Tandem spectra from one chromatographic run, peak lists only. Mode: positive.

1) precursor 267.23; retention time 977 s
<mass>249.2182 231.1966 221.2144 211.1601 209.1220 197.1405 193.2038 183.1522 179.1601 165.1455 155.0808 151.1497 141.0975 139.0626 137.1357 127.1405 125.0889 123.0494 109.1294 97.0769 95.0594 71.0583</mass>
<intensity>999 171 195 96 69 54 62 150 82 103 65 105 41 29 95 30 39 111 56 40 35 32</intensity>

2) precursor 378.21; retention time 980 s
<mass>361.2673 360.3243 346.2512 344.2125 343.3199 342.3763 336.3469 333.3086 332.2806 320.3387 318.3524 304.3310 303.2523 266.2607 248.2045 228.2560 227.2600 157.1566 149.0822 141.1107 99.1193 97.1287</mass>
<intensity>567 999 90 73 91 138 73 247 124 99 95 158 73 101 100 306 189 129 97 96 139 104</intensity>

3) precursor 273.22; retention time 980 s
<mass>273.2202 255.2098 245.2260 217.1580 215.1789 213.1628 203.1421 199.1475 191.1423 189.1267 175.1114 173.1320 167.1426 163.1111 159.1163 149.1320 147.1163 145.1009 135.0799 127.1114 119.0851 109.1006</mass>
<intensity>999 117 24 66 15 13 21 29 15 29 16 12 26 16 43 19 124 14 25 23 13 28</intensity>

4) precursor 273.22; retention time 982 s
<mass>255.1840 245.2112 231.1115 229.1158 227.2462 217.1409 215.2258 203.1664 199.1302 191.2393 189.1681 185.2338 177.1712 175.1926 173.1054 167.1481 163.1332 159.1113 149.1095 147.1070 135.0714 127.1351</mass>
<intensity>999 239 81 54 48 254 53 65 92 47 82 45 48 46 104 287 54 137 70 399 105 84</intensity>

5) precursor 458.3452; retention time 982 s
<mass>453.7376 441.3202 315.1789 291.2307 277.2160 271.1526 247.2047 233.1900 227.1264 209.1165 191.1070 177.1118 165.0904 163.1112 149.0963 147.0802 135.0804 133.0853 133.0622 123.1163 121.0642 103.0384</mass>
<intensity>21 75 999 448 50 83 327 29 103 372 21 180 915 34 24 131 33 823 22 24 647 302</intensity>

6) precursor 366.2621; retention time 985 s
<mass>349.3208 348.3070 338.3512 331.3525 321.2374 320.2746 311.3455 310.3010 307.3034 306.2936 297.1109 292.3580 255.2630 254.1341 253.1684 245.1295 240.2271 234.2818 226.2031 165.2152 149.1469 123.1098</mass>
<intensity>455 999 70 153 81 48 53 66 82 46 236 41 44 55 41 45 60 44 49 42 41 64</intensity>

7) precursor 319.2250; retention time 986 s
<mass>302.2461 301.2321 283.1859 273.2687 263.1435 257.2604 245.1910 235.1111 221.1987 217.2110 207.2385 197.1573 191.2130 179.1930 175.1373 165.0548 151.0995 149.0667 137.1702 135.0428 133.0651 123.1403</mass>
<intensity>39 999 67 84 95 79 42 47 45 94 46 246 69 80 45 56 276 191 57 56 66 59</intensity>

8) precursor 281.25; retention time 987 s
<mass>264.2309 263.2468 246.2708 245.2557 239.2788 235.2860 225.2547 223.2467 207.1374 206.1209 205.1618 197.1997 193.1954 179.2278 169.1702 165.2156 163.1861 155.1725 151.1854 149.1566 137.1789 109.0988</mass>
<intensity>224 999 84 316 55 76 77 169 193 82 110 59 54 87 55 98 47 64 92 47 86 62</intensity>

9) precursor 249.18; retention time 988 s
<mass>231.2173 221.2243 207.2148 205.2289 203.2148 193.1260 191.2168 189.1939 179.2293 177.2305 175.1983 165.1291 161.1874 151.1804 149.0719 147.1643 137.1089 135.1198 123.1448 111.1475 109.0388 97.0904</mass>
<intensity>999 61 58 35 89 252 87 55 234 46 222 268 135 335 151 34 98 172 186 58 148 35</intensity>

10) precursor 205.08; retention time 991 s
<mass>187.1456 177.2202 163.2128 159.1802 149.0443 146.9176 135.1450 121.1464 109.1225 107.1040</mass>
<intensity>118 282 239 32 999 36 532 137 83 40</intensity>

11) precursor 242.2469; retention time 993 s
<mass>225.2224 224.1632 207.1846 201.2146 197.2059 196.2508 189.2207 187.1568 185.2212 183.1297 172.1896 170.0976 169.2091 147.1734 144.1278 130.0913 123.1389 57.0266</mass>
<intensity>451 999 191 33 34 92 95 51 39 55 63 27 27 31 96 59 34 48</intensity>

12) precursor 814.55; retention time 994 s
<mass>805.7642 798.5203 797.5488 754.6928 629.6215 255.2071</mass>
<intensity>38 58 999 20 142 247</intensity>

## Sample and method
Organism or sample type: Homo sapiens
Instrument: LTQ Orbitrap Velos
Sample: method: lipidomics, positive mode, HSS T3 column, LTQ Orbitrap Velos; material: primary human microvascular endothelial cells; time: 0 h; treatment: icMERS-CoV infection; extract: MPLEx chloroform phase (lipids)
Study: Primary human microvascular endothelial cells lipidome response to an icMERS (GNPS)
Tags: omics, lipidomics, MERS-CoV
Accession: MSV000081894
